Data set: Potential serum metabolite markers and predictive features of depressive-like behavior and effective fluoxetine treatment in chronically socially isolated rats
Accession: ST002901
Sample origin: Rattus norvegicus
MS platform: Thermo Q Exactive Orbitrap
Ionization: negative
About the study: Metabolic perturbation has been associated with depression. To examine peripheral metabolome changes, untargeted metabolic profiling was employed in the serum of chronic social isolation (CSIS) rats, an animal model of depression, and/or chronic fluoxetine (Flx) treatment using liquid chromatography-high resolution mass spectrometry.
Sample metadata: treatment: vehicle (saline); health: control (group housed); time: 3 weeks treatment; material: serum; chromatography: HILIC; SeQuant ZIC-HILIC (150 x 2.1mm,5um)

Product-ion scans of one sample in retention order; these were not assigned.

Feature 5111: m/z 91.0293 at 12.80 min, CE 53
91.0293; 100 | 58.0071; 50 | 74.8127; 48 | 67.5367; 43 | 51.6898; 36

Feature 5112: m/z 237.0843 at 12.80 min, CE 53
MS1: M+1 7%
61.9883; 100 | 156.0463; 21 | 167.9392; 18 | 108.0438; 17

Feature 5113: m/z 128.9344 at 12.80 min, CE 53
84.9437; 100 | 93.6948; 62 | 71.9303; 51 | 52.1410; 43

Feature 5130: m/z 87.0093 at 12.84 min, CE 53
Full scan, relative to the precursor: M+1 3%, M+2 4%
87.0093; 100 | 66.2719; 17 | 84.1323; 16 | 69.5491; 16 | 68.9442; 15 | 59.0137; 13

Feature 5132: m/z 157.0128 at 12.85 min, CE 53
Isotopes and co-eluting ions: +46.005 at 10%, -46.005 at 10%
89.0251; 100 | 112.3849; 24 | 52.9522; 22 | 57.5331; 18

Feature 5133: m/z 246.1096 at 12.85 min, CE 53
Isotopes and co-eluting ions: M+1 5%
246.1107; 100 | 74.0251; 94 | 58.0296; 87 | 65.8957; 80 | 137.8770; 73

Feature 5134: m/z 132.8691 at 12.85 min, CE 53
132.8692; 100 | 115.0053; 6 | 97.4485; 5 | 124.5524; 5 | 101.2249; 5 | 77.1686; 5 | 58.6257; 4 | 93.4166; 4 | 60.7108; 4 | 60.7620; 4 | 52.6269; 4

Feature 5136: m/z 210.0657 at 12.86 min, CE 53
172.7299; 100 | 186.2099; 96 | 95.3328; 93 | 159.3048; 92 | 105.0768; 86 | 79.2692; 80 | 53.9727; 80 | 105.6667; 78

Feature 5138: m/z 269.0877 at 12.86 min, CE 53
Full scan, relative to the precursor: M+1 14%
89.0253; 100 | 91.9755; 68 | 216.6447; 38 | 83.0264; 32 | 98.6322; 28 | 83.4694; 28

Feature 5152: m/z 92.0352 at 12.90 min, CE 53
92.0352; 100 | 87.9682; 8

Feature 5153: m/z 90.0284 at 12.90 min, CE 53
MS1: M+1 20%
90.0285; 100 | 74.3415; 6 | 63.5620; 4 | 66.3943; 4 | 50.1930; 4

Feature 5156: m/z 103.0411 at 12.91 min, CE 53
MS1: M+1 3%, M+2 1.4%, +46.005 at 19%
74.0251; 100 | 72.0092; 55 | 72.1856; 21 | 97.4410; 20 | 72.8278; 20 | 91.9761; 20
